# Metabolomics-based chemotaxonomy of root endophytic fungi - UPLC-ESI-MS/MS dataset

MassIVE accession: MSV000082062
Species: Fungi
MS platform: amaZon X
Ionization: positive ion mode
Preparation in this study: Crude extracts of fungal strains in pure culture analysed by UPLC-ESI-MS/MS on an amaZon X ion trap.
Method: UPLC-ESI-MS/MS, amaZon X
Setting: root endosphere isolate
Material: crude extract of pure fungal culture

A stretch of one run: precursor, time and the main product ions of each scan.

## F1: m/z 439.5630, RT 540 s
299.0479 = 969
300.0656 = 255
323.0972 = 195
347.0417 = 130
357.0460 = 118
359.0359 = 438
377.1251 = 120
379.0464 = 114
385.0629 = 113
395.1301 = 180
403.1379 = 131
421.0875 = 999
422.0921 = 310
423.0832 = 423

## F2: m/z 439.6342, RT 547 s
175.0823 = 67
207.0696 = 68
279.0078 = 157
299.0461 = 622
300.0770 = 131
323.0879 = 62
357.0234 = 124
379.1917 = 63
393.0996 = 107
395.1025 = 207
411.1421 = 81
421.0938 = 999
422.0897 = 255
423.1919 = 134

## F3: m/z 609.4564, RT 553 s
313.0352 = 136
314.1579 = 137
331.1005 = 179
343.0623 = 484
359.0448 = 189
363.1140 = 284
373.0809 = 999
374.1395 = 249
375.1188 = 436
533.1199 = 148
579.1290 = 192
590.0554 = 238
591.1506 = 299
592.3032 = 193

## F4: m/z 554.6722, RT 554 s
289.0782 = 290
305.0737 = 313
320.1161 = 864
321.1102 = 771
343.0519 = 434
493.2026 = 312
495.1838 = 397
517.2244 = 251
523.1791 = 547
535.1362 = 944
536.2174 = 970
537.1785 = 999
538.1311 = 358
539.0446 = 379

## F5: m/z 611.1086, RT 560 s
255.0553 = 162
259.0703 = 197
275.1456 = 168
343.0699 = 669
359.1723 = 276
363.1454 = 611
364.1763 = 147
373.0836 = 999
374.0374 = 165
375.1082 = 410
523.1412 = 146
579.1870 = 139
591.1603 = 158
593.1011 = 182

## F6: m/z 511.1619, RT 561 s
257.0476 = 82
259.1063 = 159
273.0498 = 220
274.0836 = 83
275.0789 = 999
276.1067 = 156
277.0785 = 405
449.1413 = 241
450.1850 = 106
451.2793 = 66
491.1809 = 159
492.2027 = 101
493.2185 = 198
494.1199 = 66

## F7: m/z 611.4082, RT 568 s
343.0392 = 624
357.1165 = 357
358.0202 = 381
359.0886 = 608
363.0891 = 448
365.1648 = 660
375.0747 = 581
377.0452 = 425
425.0146 = 999
545.0419 = 513
551.1373 = 443
592.2261 = 534
593.0508 = 736
595.1935 = 785

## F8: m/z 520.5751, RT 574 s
184.0479 = 999
185.0597 = 48
502.3069 = 894
503.3042 = 240
504.2233 = 36

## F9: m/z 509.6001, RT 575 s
236.9884 = 51
257.0397 = 231
259.0934 = 86
273.0547 = 999
274.0461 = 179
275.0631 = 273
277.0679 = 59
287.1156 = 47
449.0403 = 88
464.2559 = 49
473.1228 = 58
491.2070 = 74
492.0194 = 82
493.1839 = 73

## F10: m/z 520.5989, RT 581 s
184.0408 = 753
217.0807 = 40
219.1391 = 42
235.1148 = 133
269.0669 = 49
313.0791 = 40
403.1487 = 44
443.2064 = 43
456.1700 = 61
459.2115 = 40
461.2560 = 61
501.0977 = 189
502.3049 = 999
503.2323 = 374

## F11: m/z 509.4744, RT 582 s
184.0275 = 100
257.0736 = 188
259.1145 = 266
261.1285 = 129
273.0804 = 999
274.1525 = 123
275.0962 = 538
277.1051 = 398
299.1372 = 213
300.1603 = 116
349.1607 = 148
350.0750 = 142
351.1469 = 237
490.3101 = 114

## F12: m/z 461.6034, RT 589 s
255.1202 = 125
256.0697 = 31
305.1228 = 409
306.0847 = 46
307.1109 = 58
343.1274 = 29
415.0385 = 79
417.0659 = 75
418.0627 = 38
433.1016 = 999
434.0605 = 202
435.0770 = 42
443.0598 = 80
445.1123 = 29

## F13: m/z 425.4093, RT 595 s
171.1052 = 67
173.1464 = 50
193.0925 = 45
211.1063 = 72
212.0744 = 44
225.1320 = 73
239.1343 = 65
249.1597 = 96
267.1180 = 999
268.1244 = 498
269.1584 = 158
305.2100 = 44
389.1954 = 70
407.2111 = 150

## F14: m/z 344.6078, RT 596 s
118.1233 = 26
120.1359 = 999
121.1457 = 42
268.1610 = 44
282.2845 = 63
298.3271 = 32
300.3204 = 696
301.3617 = 108
325.1505 = 23

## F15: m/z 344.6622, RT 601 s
102.1124 = 533
120.1382 = 999
121.0697 = 87
163.0156 = 74
231.0784 = 80
245.0436 = 118
300.3288 = 824
301.3246 = 151
307.1143 = 78
315.0092 = 84
319.9402 = 98
323.7852 = 88
325.0099 = 99
334.3031 = 81

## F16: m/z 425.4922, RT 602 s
175.1836 = 198
209.1461 = 189
211.1886 = 147
213.0833 = 140
267.1227 = 999
268.1390 = 574
269.1105 = 181
284.0723 = 151
295.1530 = 209
342.0242 = 151
389.2562 = 204
406.1413 = 317
407.2892 = 634
408.2265 = 206

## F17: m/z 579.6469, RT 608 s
199.0754 = 253
243.0537 = 137
257.0728 = 303
271.0872 = 185
285.1287 = 441
287.0258 = 241
315.0658 = 230
331.2108 = 278
345.0781 = 999
346.1224 = 140
447.1985 = 145
469.1937 = 305
509.1918 = 138
561.3128 = 169

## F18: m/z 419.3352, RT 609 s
185.1215 = 999
235.1163 = 82
236.0990 = 86
257.0767 = 81
261.0391 = 201
332.0343 = 80
333.0978 = 74
359.1585 = 83
361.1604 = 112
375.1668 = 80
377.2357 = 165
391.1051 = 89
400.1953 = 128
401.1660 = 193

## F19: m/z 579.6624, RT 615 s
295.1221 = 391
331.1347 = 656
345.0595 = 979
346.0648 = 413
479.1914 = 618
509.1735 = 850
515.2862 = 438
517.0818 = 350
534.1549 = 353
560.2339 = 942
560.8397 = 405
561.2077 = 999
562.2525 = 399
563.2200 = 419

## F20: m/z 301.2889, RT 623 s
170.9623 = 159
184.9282 = 83
186.9459 = 68
192.9907 = 77
225.1470 = 93
243.1736 = 96
245.0747 = 999
246.0289 = 106
263.0844 = 95
270.2186 = 84
273.2174 = 85
282.2105 = 261
283.2013 = 350
286.0605 = 95

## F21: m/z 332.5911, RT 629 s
240.2542 = 999
241.2325 = 173
253.2632 = 40
271.1197 = 107
271.2227 = 22
313.0776 = 22
313.2937 = 41

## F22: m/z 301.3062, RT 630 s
146.9983 = 235
158.9592 = 243
212.2094 = 249
215.0281 = 256
219.0218 = 256
231.1264 = 298
238.9880 = 232
245.0070 = 999
254.1645 = 298
281.0981 = 427
282.1676 = 407
282.9866 = 434
284.1099 = 355
299.0070 = 265

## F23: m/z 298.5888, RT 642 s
139.0534 = 294
173.1466 = 210
186.0441 = 700
197.2092 = 325
198.0531 = 592
200.1152 = 999
207.9589 = 309
234.9915 = 256
253.1469 = 406
261.1781 = 683
263.2403 = 322
275.8972 = 185
279.2006 = 938
281.0547 = 503

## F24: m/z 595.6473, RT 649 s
199.0939 = 125
229.0791 = 108
243.0620 = 259
259.0568 = 118
271.0886 = 140
287.0909 = 122
303.0840 = 123
331.1736 = 358
343.0923 = 111
347.0945 = 285
469.2201 = 810
470.1721 = 187
509.2098 = 999
510.1788 = 307

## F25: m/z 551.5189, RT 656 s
199.0291 = 227
236.0795 = 146
287.1259 = 184
331.1228 = 160
425.1409 = 617
465.2467 = 382
466.2874 = 129
467.1669 = 999
468.2234 = 155
491.1892 = 222
492.1752 = 166
493.2714 = 140
502.6111 = 123
533.1705 = 192

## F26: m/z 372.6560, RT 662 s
120.1465 = 401
259.0065 = 284
275.1518 = 206
283.2039 = 150
311.0056 = 182
327.1500 = 298
328.3939 = 694
347.6805 = 201
348.6678 = 243
353.2585 = 999
354.2181 = 234
355.1790 = 135
359.1987 = 162
363.0314 = 156

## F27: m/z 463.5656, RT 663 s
239.1371 = 175
307.2886 = 94
337.1268 = 999
338.1009 = 202
377.1369 = 156
405.2423 = 89
419.2242 = 184
429.2760 = 100
444.1343 = 112
444.4459 = 127
445.2297 = 205
446.1837 = 152
447.1383 = 127
460.4005 = 97

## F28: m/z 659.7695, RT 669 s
427.1698 = 37
477.0944 = 49
489.2197 = 28
543.1653 = 55
584.1776 = 40
585.2407 = 32
598.0719 = 24
612.9876 = 25
614.1418 = 47
624.4302 = 32
640.3022 = 150
641.2496 = 999
642.1927 = 397
643.2028 = 190

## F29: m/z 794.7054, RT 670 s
426.0980 = 198
427.0736 = 29
458.1100 = 999
459.1208 = 193
717.2238 = 26
718.1848 = 38
732.8345 = 21
749.3397 = 22
776.3293 = 447
777.3096 = 161

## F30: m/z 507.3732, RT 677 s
203.0823 = 699
223.0739 = 122
235.0738 = 117
259.0816 = 423
275.0749 = 932
276.0643 = 337
277.1421 = 682
319.1271 = 218
345.1438 = 834
346.0963 = 127
389.1772 = 999
390.1406 = 144
403.1852 = 450
447.1501 = 154
